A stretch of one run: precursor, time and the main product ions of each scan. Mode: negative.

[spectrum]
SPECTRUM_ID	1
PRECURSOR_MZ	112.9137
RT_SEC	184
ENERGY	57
"m/z","intensité"
"63.961","45"
"68.995","218"
"79.956","1000"
"112.912","50"

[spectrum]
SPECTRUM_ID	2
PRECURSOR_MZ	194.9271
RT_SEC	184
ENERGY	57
"m/z","intensité"
"79.956","75"
"96.959","1000"

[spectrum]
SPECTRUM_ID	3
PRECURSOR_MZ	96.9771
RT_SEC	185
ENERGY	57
"m/z","intensité"
"78.958","399"
"79.956","1000"

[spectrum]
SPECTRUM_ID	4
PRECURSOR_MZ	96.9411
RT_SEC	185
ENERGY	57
"m/z","intensité"
"78.958","456"
"79.956","1000"

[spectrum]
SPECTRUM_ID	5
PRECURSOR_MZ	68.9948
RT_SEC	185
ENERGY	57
"m/z","intensité"
"51.946","53"
"59.953","57"
"68.995","1000"

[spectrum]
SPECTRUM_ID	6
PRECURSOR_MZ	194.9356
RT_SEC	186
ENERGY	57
"m/z","intensité"
"79.956","65"
"96.959","1000"

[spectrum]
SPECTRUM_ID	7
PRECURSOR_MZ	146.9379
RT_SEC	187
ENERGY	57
"m/z","intensité"
"87.008","508"
"87.924","614"
"102.948","1000"
"123.945","455"

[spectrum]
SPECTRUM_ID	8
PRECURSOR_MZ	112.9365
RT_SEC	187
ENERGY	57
"m/z","intensité"
"68.995","1000"
"79.956","96"
"112.936","250"

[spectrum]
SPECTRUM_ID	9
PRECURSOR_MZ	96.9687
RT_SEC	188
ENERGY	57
"m/z","intensité"
"78.958","1000"
"79.956","127"
"96.968","95"

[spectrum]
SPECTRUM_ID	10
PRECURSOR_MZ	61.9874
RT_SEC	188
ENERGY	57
"m/z","intensité"
"54.035","41"
"61.987","1000"

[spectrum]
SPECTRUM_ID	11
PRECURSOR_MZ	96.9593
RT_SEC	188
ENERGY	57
"m/z","intensité"
"78.958","1000"
"79.956","95"
"96.959","463"

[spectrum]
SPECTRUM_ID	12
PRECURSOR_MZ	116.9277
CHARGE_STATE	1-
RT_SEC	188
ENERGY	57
"m/z","intensité"
"73.028","113"
"93.005","49"
"99.925","655"
"116.928","1000"

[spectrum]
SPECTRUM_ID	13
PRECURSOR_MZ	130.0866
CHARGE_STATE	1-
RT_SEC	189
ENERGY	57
"m/z","intensité"
"70.571","72"
"130.087","1000"

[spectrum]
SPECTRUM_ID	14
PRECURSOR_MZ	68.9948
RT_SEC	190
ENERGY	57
"m/z","intensité"
"59.100","45"
"65.448","49"
"68.995","1000"

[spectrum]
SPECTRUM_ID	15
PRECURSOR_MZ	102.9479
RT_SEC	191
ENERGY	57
"m/z","intensité"
"57.325","1000"
"57.348","932"

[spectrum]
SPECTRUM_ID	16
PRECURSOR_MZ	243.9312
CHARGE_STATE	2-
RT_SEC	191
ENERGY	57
"m/z","intensité"
"60.042","813"
"69.182","797"
"77.103","1000"
"144.603","899"

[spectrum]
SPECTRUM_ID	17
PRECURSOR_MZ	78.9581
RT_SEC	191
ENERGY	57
"m/z","intensité"
"72.259","19"
"73.165","18"
"78.958","1000"

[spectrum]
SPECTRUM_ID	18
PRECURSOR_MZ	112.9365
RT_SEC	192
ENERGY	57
"m/z","intensité"
"68.995","1000"
"79.956","25"
"112.936","48"

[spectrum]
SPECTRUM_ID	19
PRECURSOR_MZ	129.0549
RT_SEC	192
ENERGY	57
"m/z","intensité"
"50.887","904"
"53.510","843"
"60.757","929"
"66.495","882"
"94.093","1000"

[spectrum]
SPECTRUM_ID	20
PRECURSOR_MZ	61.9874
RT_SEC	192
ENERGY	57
"m/z","intensité"
"51.304","33"
"61.987","1000"

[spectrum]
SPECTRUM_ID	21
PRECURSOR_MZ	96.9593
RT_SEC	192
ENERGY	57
"m/z","intensité"
"78.958","1000"
"79.956","23"
"96.959","134"

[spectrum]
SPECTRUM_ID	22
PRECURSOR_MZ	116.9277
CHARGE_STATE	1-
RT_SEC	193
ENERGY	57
"m/z","intensité"
"73.029","103"
"79.922","50"
"99.925","678"
"116.928","1000"

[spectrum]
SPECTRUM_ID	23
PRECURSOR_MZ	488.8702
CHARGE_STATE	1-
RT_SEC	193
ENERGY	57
"m/z","intensité"
"68.953","944"
"123.090","795"
"322.897","992"
"486.443","1000"

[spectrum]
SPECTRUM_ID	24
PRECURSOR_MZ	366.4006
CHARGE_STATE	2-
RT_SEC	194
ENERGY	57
"m/z","intensité"
"190.312","973"
"327.076","1000"
"391.204","861"
"656.039","877"
"682.869","824"

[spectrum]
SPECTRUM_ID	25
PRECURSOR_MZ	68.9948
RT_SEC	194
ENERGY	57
"m/z","intensité"
"68.995","1000"

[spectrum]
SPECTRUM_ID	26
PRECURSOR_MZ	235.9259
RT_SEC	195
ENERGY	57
"m/z","intensité"
"59.673","802"
"68.162","820"
"75.798","875"
"82.708","814"
"128.450","722"
"206.747","1000"

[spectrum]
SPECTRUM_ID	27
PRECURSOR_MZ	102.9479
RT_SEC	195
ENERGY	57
"m/z","intensité"
"57.958","799"
"61.404","979"
"66.955","844"
"94.984","1000"

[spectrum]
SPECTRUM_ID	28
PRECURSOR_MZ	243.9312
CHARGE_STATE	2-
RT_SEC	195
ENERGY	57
"m/z","intensité"
"62.808","718"
"73.013","799"
"79.088","1000"
"93.675","803"
"218.371","875"
"290.111","839"

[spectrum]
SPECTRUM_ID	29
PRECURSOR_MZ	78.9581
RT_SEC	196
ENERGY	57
"m/z","intensité"
"53.711","21"
"70.530","24"
"78.958","1000"

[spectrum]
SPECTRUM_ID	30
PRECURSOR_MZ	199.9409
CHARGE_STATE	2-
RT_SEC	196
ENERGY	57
"m/z","intensité"
"50.749","242"
"57.859","262"
"87.925","595"
"103.919","1000"
"104.926","369"
"123.946","402"
"131.115","256"
"145.967","457"
"302.319","270"

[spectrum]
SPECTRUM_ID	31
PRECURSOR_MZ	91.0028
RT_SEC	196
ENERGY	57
"m/z","intensité"
"52.837","827"
"61.583","1000"
"74.312","796"
"78.505","946"
"88.739","946"

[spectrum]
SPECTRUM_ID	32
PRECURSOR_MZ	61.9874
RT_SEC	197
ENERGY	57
"m/z","intensité"
"50.356","24"
"51.972","22"
"61.987","1000"

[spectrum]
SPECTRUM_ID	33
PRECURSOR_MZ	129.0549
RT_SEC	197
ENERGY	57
"m/z","intensité"
"78.165","1000"

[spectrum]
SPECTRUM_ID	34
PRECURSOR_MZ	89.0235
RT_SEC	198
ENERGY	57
"m/z","intensité"
"61.037","166"
"83.894","174"
"89.023","1000"

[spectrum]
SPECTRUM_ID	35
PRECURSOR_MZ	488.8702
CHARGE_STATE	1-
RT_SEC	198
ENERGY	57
"m/z","intensité"
"67.046","824"
"129.134","1000"
"366.365","984"
"460.924","882"

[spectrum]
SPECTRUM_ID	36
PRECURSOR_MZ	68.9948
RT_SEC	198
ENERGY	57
"m/z","intensité"
"68.995","1000"

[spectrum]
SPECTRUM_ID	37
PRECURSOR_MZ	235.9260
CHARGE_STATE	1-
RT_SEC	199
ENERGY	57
"m/z","intensité"
"60.955","958"
"64.277","766"
"96.901","917"
"101.270","843"
"117.406","1000"

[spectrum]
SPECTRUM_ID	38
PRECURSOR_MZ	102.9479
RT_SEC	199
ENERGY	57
"m/z","intensité"
"51.635","889"
"83.997","1000"

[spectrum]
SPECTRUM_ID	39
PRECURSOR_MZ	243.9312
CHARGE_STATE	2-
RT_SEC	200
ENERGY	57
"m/z","intensité"
"56.885","670"
"81.210","804"
"91.279","682"
"93.591","1000"
"96.784","773"
"193.554","742"
"197.924","743"
"247.440","856"
"259.608","787"
"292.922","825"

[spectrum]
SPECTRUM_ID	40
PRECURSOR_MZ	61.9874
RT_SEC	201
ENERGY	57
"m/z","intensité"
"51.718","22"
"59.313","23"
"61.987","1000"

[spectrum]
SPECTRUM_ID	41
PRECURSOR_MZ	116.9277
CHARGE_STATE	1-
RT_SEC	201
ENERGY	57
"m/z","intensité"
"57.231","37"
"73.367","55"
"75.306","48"
"80.693","54"
"99.925","689"
"116.928","1000"

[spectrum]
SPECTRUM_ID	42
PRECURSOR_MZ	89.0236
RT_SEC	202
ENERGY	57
"m/z","intensité"
"80.221","212"
"82.342","183"
"89.023","1000"

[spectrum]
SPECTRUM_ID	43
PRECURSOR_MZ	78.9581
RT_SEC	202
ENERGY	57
"m/z","intensité"
"58.735","22"
"75.814","25"
"78.958","1000"

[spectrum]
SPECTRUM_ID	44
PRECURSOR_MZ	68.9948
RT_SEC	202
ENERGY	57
"m/z","intensité"
"67.373","37"
"68.995","1000"

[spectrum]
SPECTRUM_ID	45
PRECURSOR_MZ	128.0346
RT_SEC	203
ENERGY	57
"m/z","intensité"
"104.930","279"
"128.035","1000"

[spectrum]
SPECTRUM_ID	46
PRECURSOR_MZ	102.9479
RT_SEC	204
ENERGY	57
"m/z","intensité"
"61.348","808"
"71.905","1000"
"85.758","933"

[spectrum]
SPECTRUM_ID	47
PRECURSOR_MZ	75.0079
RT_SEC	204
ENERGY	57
"m/z","intensité"
"75.008","1000"

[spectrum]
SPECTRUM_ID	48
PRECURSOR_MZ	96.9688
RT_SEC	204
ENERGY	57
"m/z","intensité"
"78.958","1000"
"96.969","111"

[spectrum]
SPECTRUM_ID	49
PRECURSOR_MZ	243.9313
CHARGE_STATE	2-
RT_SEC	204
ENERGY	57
"m/z","intensité"
"62.436","888"
"66.300","861"
"71.145","858"
"91.434","802"
"99.024","1000"
"201.923","824"
"340.887","934"

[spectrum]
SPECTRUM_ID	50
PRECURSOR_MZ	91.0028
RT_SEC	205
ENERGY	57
"m/z","intensité"
"53.995","1000"

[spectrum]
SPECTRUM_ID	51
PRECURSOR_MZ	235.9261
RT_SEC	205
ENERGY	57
"m/z","intensité"
"77.485","870"
"173.228","1000"
"188.300","971"

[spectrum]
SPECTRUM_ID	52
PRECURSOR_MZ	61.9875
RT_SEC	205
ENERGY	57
"m/z","intensité"
"61.987","1000"

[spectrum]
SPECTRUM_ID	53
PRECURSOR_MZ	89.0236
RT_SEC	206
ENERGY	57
"m/z","intensité"
"54.566","210"
"76.614","175"
"77.573","156"
"78.242","173"
"89.023","1000"

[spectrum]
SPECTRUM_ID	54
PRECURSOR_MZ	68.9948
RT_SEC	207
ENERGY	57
"m/z","intensité"
"51.040","41"
"67.148","43"
"68.995","1000"

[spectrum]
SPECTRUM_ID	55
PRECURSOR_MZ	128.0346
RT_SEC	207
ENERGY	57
"m/z","intensité"
"51.093","267"
"67.774","264"
"71.583","277"
"74.934","244"
"91.319","297"
"128.035","1000"

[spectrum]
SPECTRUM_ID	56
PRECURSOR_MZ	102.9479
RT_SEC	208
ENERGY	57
"m/z","intensité"
"60.433","829"
"61.190","700"
"64.896","1000"
"66.843","756"

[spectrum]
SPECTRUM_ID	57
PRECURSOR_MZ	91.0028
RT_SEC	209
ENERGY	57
"m/z","intensité"
"80.861","1000"

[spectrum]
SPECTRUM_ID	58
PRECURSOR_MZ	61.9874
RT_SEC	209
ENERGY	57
"m/z","intensité"
"61.987","1000"

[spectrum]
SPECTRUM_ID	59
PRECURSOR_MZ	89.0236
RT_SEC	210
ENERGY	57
"m/z","intensité"
"56.512","204"
"89.024","1000"

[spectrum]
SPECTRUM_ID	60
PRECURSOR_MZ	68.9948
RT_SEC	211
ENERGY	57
"m/z","intensité"
"54.424","30"
"56.899","28"
"60.278","30"
"63.182","23"
"68.995","1000"

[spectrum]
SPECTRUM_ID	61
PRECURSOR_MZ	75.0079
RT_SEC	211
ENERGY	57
"m/z","intensité"
"50.549","195"
"51.516","189"
"75.008","1000"

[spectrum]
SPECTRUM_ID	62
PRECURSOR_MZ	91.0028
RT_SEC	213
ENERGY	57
"m/z","intensité"
"66.647","922"
"72.745","1000"
"77.571","952"

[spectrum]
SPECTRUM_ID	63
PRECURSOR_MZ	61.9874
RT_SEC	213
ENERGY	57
"m/z","intensité"
"61.754","15"
"61.987","1000"

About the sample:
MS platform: Thermo Q Exactive HF hybrid Orbitrap
Run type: medium control
Medium: Brain Heart Infusion
Material: bacterial growth medium
Dose: 20 µM
Sample: sample source: bacterial growth media; chromatography: HILIC; ACQUITY UPLC BEH Amide (150 x 2.1mm,1.7um)
Data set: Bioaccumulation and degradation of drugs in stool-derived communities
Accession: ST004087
